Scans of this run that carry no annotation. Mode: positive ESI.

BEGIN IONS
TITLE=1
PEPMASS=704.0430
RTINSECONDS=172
644.0102 100
645.0173 20
527.8770 10
582.0396 8
428.9100 8
602.0333 8
630.4027 8
181.8469 7
528.9005 7
512.1299 7
540.0003 7
521.7430 7
84.9594 7
404.8286 7
486.2656 6
224.0705 6
504.0824 6
528.3384 6
545.1288 6
438.7598 6
472.8407 6
568.2689 6
END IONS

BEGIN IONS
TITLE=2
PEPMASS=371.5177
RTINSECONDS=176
297.9876 100
247.9329 97
355.9586 84
308.9945 68
271.9292 58
245.9319 56
120.9778 52
353.9524 44
309.9402 44
182.9638 42
97.9702 41
355.8747 40
164.9603 39
282.9043 39
299.9878 37
285.8878 37
147.1142 36
250.9766 36
296.9465 35
288.9833 35
END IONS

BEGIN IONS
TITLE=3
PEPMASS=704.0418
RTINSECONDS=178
644.0070 100
645.0113 16
602.0231 14
363.0202 8
84.9081 7
546.3828 7
546.7731 7
426.8418 6
641.4813 6
494.8289 5
532.9634 5
516.8870 5
685.9805 5
455.8576 5
562.0218 5
606.7666 5
335.1992 5
514.7723 5
660.7710 5
401.9979 5
538.2678 5
446.8749 5
END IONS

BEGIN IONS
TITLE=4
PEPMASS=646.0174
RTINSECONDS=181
644.0101 100
472.8543 12
403.9494 10
464.8913 10
478.1298 10
442.8502 10
497.8162 10
344.7840 9
323.2290 9
437.8154 9
643.7693 9
427.8159 9
514.3546 9
543.2650 9
191.1193 8
387.1050 8
469.8678 8
312.7827 8
375.8152 8
465.8175 8
442.7707 8
543.5060 8
END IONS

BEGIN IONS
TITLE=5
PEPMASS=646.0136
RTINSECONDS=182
644.0096 100
163.9229 11
400.8909 10
461.8746 10
463.1571 10
490.3027 10
434.9710 9
453.4503 9
551.8237 9
428.8527 9
514.3144 9
94.0052 9
217.9154 9
378.8310 9
419.8278 9
430.1957 9
253.0817 8
646.0163 8
401.8706 8
521.2939 8
565.7625 8
454.8314 8
END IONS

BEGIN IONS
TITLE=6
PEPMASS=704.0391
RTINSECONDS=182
644.0081 100
645.0182 24
602.0172 13
622.0368 11
611.7275 11
562.7952 9
450.9690 8
532.7747 8
390.9022 7
647.8713 7
475.3301 7
525.0951 7
609.2030 6
430.7731 6
600.8594 6
405.2650 6
450.7917 6
403.3784 6
420.8263 6
566.3849 6
448.1914 6
584.8796 6
END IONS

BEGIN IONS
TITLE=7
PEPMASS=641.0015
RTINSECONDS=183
602.0182 100
482.9577 48
558.7986 48
410.8361 40
548.0524 39
219.0056 38
489.9418 37
437.8903 36
311.1956 34
382.3596 34
452.7352 33
575.8288 33
338.3914 33
458.8932 32
498.8745 32
561.9278 32
528.2656 32
296.8918 31
337.2150 31
518.7916 31
342.8403 31
450.3191 30
END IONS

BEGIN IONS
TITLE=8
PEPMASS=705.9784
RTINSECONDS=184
644.0093 100
645.0192 22
705.9764 17
622.0266 11
602.0147 9
467.2989 8
500.4075 8
84.9613 7
541.8065 7
337.1712 6
643.6079 6
472.5388 6
416.8435 6
454.7974 6
599.7363 6
86.9091 6
132.9804 6
605.4260 6
527.3842 6
541.0156 6
565.2595 6
595.7851 6
END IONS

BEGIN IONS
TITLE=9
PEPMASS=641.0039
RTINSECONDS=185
602.0192 100
622.0203 48
467.3504 46
542.0070 46
542.4128 45
448.3008 44
455.2850 43
509.7937 41
318.9901 40
457.8162 40
638.0123 40
348.0027 38
351.1693 38
370.8376 38
515.8076 38
529.8430 37
434.4901 37
542.0749 37
629.9789 37
173.1452 36
392.8362 35
478.0425 35
END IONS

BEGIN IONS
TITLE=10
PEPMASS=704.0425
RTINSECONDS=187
644.0063 100
645.0148 24
602.0127 21
396.3506 8
569.2554 8
84.9098 8
644.1138 8
531.1663 8
622.0511 8
439.8017 8
619.8765 8
637.9922 8
359.2503 7
687.7972 7
306.8590 7
701.9450 7
529.9620 7
661.3284 7
679.8129 7
475.8329 7
520.0284 6
556.5074 6
END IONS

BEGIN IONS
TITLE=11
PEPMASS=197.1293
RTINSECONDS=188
174.9745 100
156.9660 32
138.9551 30
120.9523 16
175.9836 15
167.0581 12
176.9793 12
106.9925 11
192.9824 11
158.9709 10
116.9321 9
153.0732 8
91.0540 8
98.0608 8
188.9764 8
172.9492 8
125.0027 7
178.9981 7
162.9167 7
152.9503 7
153.0363 7
155.0768 7
END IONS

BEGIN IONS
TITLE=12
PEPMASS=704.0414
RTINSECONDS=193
644.0091 100
645.0122 27
646.0067 16
602.0237 11
561.1036 10
672.7723 10
91.0567 9
648.2358 9
410.8425 8
628.7424 8
644.2084 8
142.1016 8
375.3762 8
495.8645 8
542.8159 8
393.4079 8
492.2502 8
163.0791 8
534.4379 8
519.5028 8
532.7711 8
580.0678 8
END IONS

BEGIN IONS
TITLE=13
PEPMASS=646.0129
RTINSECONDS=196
644.0115 100
303.6743 12
280.1229 9
341.2424 9
540.8077 9
357.8502 9
420.3289 8
402.8556 8
420.8875 8
515.7716 8
629.0265 8
511.7480 7
513.7556 7
644.1478 7
553.7727 7
475.8633 7
476.7831 7
509.7893 7
397.2099 7
424.7625 7
526.8138 7
628.7424 7
END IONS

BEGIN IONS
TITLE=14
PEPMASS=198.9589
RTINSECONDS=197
174.9754 100
138.9521 53
156.9620 37
120.9536 29
176.9771 29
140.9586 24
134.9429 17
154.0800 16
194.9900 14
155.9816 12
98.0568 11
155.0843 11
104.9493 11
182.9478 11
116.0586 10
149.0153 10
114.9668 10
165.9935 10
95.0876 10
74.8931 9
175.9685 9
106.9918 9
END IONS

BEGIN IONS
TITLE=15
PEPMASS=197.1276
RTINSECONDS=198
174.9738 100
156.9656 42
138.9530 41
175.9702 15
176.9785 15
106.9908 14
148.9498 14
158.9734 12
104.0612 11
126.1008 10
154.0699 10
174.9153 10
137.0734 9
84.9576 9
120.9541 9
151.0338 9
175.1862 9
194.9111 8
168.9673 8
157.9602 8
193.9548 8
116.9726 8
END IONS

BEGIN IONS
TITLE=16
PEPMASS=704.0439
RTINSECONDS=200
644.0101 100
645.0088 17
460.7600 9
369.6708 9
509.4659 9
567.6532 9
407.8058 8
270.9238 8
502.0138 8
683.0038 8
658.7134 8
502.3257 8
508.7348 8
549.4631 7
539.2644 7
602.7922 7
493.8036 7
590.7672 7
509.4031 7
666.0036 7
592.7416 7
667.9852 7
END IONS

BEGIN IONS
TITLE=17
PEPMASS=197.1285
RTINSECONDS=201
174.9742 100
156.9650 62
176.9764 24
78.9839 20
192.9818 17
157.9600 15
120.9516 15
143.9486 13
136.0512 13
140.9097 12
154.0716 12
89.9899 11
141.9759 11
116.9372 11
121.9697 11
170.9630 11
139.9472 10
152.9661 10
181.0631 10
158.9682 10
98.0469 9
107.0511 9
END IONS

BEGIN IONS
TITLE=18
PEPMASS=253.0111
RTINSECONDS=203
234.9490 100
216.9386 42
198.9283 27
152.9476 15
230.9278 14
180.9260 14
156.0386 14
248.9402 13
172.9255 12
195.9225 12
221.9240 12
186.0303 11
164.9833 11
197.9309 11
251.1687 11
175.9315 11
217.9387 11
233.9215 11
97.9682 11
116.9966 11
120.9466 11
183.9088 10
END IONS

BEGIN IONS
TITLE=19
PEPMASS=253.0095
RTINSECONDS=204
234.9511 100
198.9322 42
216.9370 31
236.9451 17
197.9673 13
122.0290 12
200.9319 12
239.9308 12
98.9723 11
188.1464 11
230.9324 11
120.9401 11
169.1300 11
200.9516 11
237.9673 11
91.0547 11
156.0709 10
204.9295 10
249.9447 10
165.9140 10
218.9994 10
233.9129 10
END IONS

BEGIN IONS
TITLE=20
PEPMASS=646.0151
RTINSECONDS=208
644.0084 100
328.1653 14
476.8177 13
527.7312 12
560.8586 12
444.8468 11
536.8715 11
563.3754 11
385.8038 11
417.3794 11
345.3933 11
563.2668 11
321.2200 11
443.4904 10
462.8491 10
308.9274 10
365.0418 10
470.2083 10
510.9164 10
429.8164 10
431.8340 10
272.1621 10
END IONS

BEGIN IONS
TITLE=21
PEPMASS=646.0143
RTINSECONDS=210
644.0091 100
646.0116 10
488.1526 8
469.2646 8
536.7655 7
602.0295 7
465.0798 7
559.9738 6
379.3495 6
422.8103 6
643.9155 6
417.8302 6
384.2591 6
431.8298 6
461.2253 6
462.5027 6
96.9282 6
235.1454 6
219.1054 6
525.8331 6
459.7835 6
583.7406 6
END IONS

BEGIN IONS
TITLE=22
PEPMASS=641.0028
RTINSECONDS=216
602.0200 100
544.7996 31
579.7611 30
448.7806 28
138.0573 27
247.9657 26
637.9720 26
545.2544 25
403.3463 25
500.2873 25
409.0513 24
350.3948 24
462.2890 24
594.7907 24
390.8372 23
566.9952 23
455.9918 22
120.0629 22
368.0216 22
401.3686 22
410.8343 22
433.0369 22
END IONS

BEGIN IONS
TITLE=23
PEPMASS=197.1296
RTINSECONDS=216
156.9623 100
174.9743 95
138.9536 27
120.9566 20
176.9811 18
158.9732 17
175.9742 13
55.0268 13
136.0536 12
106.0662 12
170.1061 12
137.9545 11
158.9248 11
98.0607 11
140.9517 11
122.8407 11
106.9915 10
123.9580 10
96.9380 10
115.9536 10
146.9791 10
148.0801 10
END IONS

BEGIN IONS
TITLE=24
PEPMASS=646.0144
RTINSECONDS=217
644.0099 100
501.8004 12
286.1312 11
474.4204 11
499.2965 10
366.8101 10
152.0125 9
420.8344 9
462.8748 9
514.7653 9
553.2769 9
427.8201 8
514.8961 8
348.9007 8
431.2932 8
392.3243 8
557.7794 8
436.8386 8
473.2348 8
354.1109 7
446.8289 7
449.9986 7
END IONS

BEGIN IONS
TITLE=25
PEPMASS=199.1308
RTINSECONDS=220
174.9755 100
176.9806 44
158.9677 38
138.9534 31
140.9583 29
175.9744 26
156.9660 20
116.9308 14
122.9488 14
168.9699 11
146.8587 11
106.0642 11
155.0718 10
106.9957 10
167.0324 10
192.9776 9
99.9875 9
84.9390 9
129.9627 9
194.9932 9
134.9432 9
183.0502 8
END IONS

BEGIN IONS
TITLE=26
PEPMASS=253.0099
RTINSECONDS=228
234.9506 100
216.9382 59
198.9268 24
115.9568 21
151.0069 20
99.9875 17
236.9381 17
218.9369 16
105.0716 15
158.9575 14
221.9364 13
97.1025 13
197.9032 13
161.0672 12
190.9079 12
199.9358 12
181.9517 12
243.9164 12
136.0653 12
186.8700 11
182.9183 11
200.9264 11
END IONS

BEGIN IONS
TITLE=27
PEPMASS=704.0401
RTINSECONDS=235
644.0106 100
645.0121 28
644.0889 15
602.0226 11
622.0198 11
550.9931 10
488.8044 10
513.0397 10
533.8546 10
506.9166 9
200.1861 9
431.2562 9
613.7452 9
461.3239 9
665.8914 9
410.2586 8
272.9466 8
429.9156 8
638.7560 8
458.3784 8
574.0894 8
499.3944 8
END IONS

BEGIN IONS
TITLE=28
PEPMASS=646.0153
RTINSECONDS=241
644.0086 100
115.0393 11
516.7834 10
644.1378 10
243.1284 10
460.8286 10
494.3253 10
644.0935 10
323.2291 9
525.1043 9
351.2067 9
430.1752 9
533.7690 9
494.4756 9
329.8925 9
617.7158 9
374.8333 8
306.1388 8
218.1443 8
524.1118 8
319.1855 8
421.7852 8
END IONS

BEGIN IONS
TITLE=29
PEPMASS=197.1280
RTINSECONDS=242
174.9718 100
156.9616 66
138.9531 33
158.9694 19
170.9603 18
136.9362 17
104.8801 15
175.9716 14
176.9769 14
157.9650 13
192.9595 12
66.9054 11
140.9664 11
120.9524 10
144.9450 10
180.9208 10
122.9498 9
176.9509 9
192.9852 9
166.9425 9
133.9311 9
152.9539 9
END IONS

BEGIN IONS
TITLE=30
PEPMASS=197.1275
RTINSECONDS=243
174.9745 100
156.9651 57
138.9517 56
194.9911 29
158.9683 29
54.9620 17
131.9760 16
141.0609 16
192.9816 15
132.9919 14
156.0810 14
175.9705 14
172.9649 13
83.0990 13
91.0776 13
76.9840 13
84.9613 13
133.9990 13
176.9739 13
63.9995 13
120.9539 13
157.9716 13
END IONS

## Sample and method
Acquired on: maXis
Study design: Human breast milk was extracted with different solvents to compare extraction efficiency for untargeted metabolomics. Runs include blanks, dilution tests and solvent screen samples.
Method: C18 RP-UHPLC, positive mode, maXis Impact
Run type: blank
Study: Breast Milk metabolomics - Solvent Screen
